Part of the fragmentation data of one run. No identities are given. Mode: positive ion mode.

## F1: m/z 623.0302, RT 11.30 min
171.939 [233]; 173.937 [177]; 184.073 [159]; 331.953 [230]; 393.970 [358]; 413.977 [247]; 415.972 [172]; 455.986 [253];
475.994 [307]; 477.989 [378]; 540.006 [779]; 558.017 [174]; 623.032 [1000]

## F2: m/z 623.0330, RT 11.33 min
173.937 [146]; 331.952 [217]; 351.959 [157]; 393.971 [304]; 413.974 [162]; 415.971 [135]; 455.987 [258]; 475.993 [232];
477.990 [247]; 540.006 [756]; 558.016 [239]; 623.032 [1000]

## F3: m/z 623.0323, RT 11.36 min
331.954 [228]; 393.970 [358]; 413.977 [261]; 415.974 [191]; 455.987 [255]; 475.994 [371]; 477.990 [547]; 540.006 [933];
558.017 [457]; 623.034 [1000]

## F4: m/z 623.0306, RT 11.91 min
173.937 [179]; 184.073 [186]; 331.953 [204]; 393.971 [295]; 413.976 [188]; 415.972 [165]; 455.988 [223]; 475.993 [231];
477.990 [341]; 540.005 [708]; 558.018 [354]; 623.031 [1000]

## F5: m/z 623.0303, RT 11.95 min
184.073 [179]; 331.953 [161]; 393.971 [336]; 413.977 [216]; 415.972 [187]; 455.989 [219]; 475.995 [309]; 477.990 [433];
540.006 [881]; 558.018 [357]; 623.032 [1000]

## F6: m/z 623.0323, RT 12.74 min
184.073 [243]; 331.954 [154]; 393.970 [247]; 413.975 [224]; 455.985 [200]; 475.994 [292]; 477.989 [342]; 540.005 [718];
558.018 [296]; 623.032 [1000]

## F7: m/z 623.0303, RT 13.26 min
393.968 [323]; 413.977 [205]; 455.987 [301]; 475.993 [365]; 477.988 [353]; 540.006 [981]; 558.016 [393]; 623.031 [1000]

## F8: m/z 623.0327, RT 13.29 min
331.952 [198]; 393.972 [291]; 415.971 [184]; 455.987 [230]; 475.992 [215]; 477.990 [329]; 540.005 [716]; 558.016 [304];
623.032 [1000]

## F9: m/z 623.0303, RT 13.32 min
393.970 [311]; 413.977 [241]; 455.989 [368]; 475.995 [270]; 477.988 [363]; 540.006 [904]; 558.017 [329]; 623.033 [1000]

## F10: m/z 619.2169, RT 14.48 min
472.225 [425]; 473.230 [129]; 475.994 [151]; 477.989 [220]; 488.218 [155]; 498.206 [174]; 532.211 [207]; 540.006 [410];
558.017 [159]; 619.219 [1000]

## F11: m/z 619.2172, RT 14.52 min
393.972 [137]; 415.972 [114]; 455.986 [125]; 472.227 [442]; 473.228 [167]; 477.989 [166]; 488.220 [129]; 498.202 [167];
532.211 [160]; 540.007 [294]; 558.016 [162]; 619.219 [1000]

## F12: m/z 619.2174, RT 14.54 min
393.969 [160]; 415.974 [112]; 472.226 [333]; 473.228 [157]; 477.990 [209]; 498.204 [170]; 532.211 [202]; 540.004 [356];
558.016 [112]; 619.218 [1000]

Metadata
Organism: Agelas (sponge)
Sample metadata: method: C18 reversed phase, positive ESI, Bruker ImpactII Qq-TOF; extract: dichloromethane-methanol (1:1); setting: Solomon Islands; material: frozen sponge tissue
Title: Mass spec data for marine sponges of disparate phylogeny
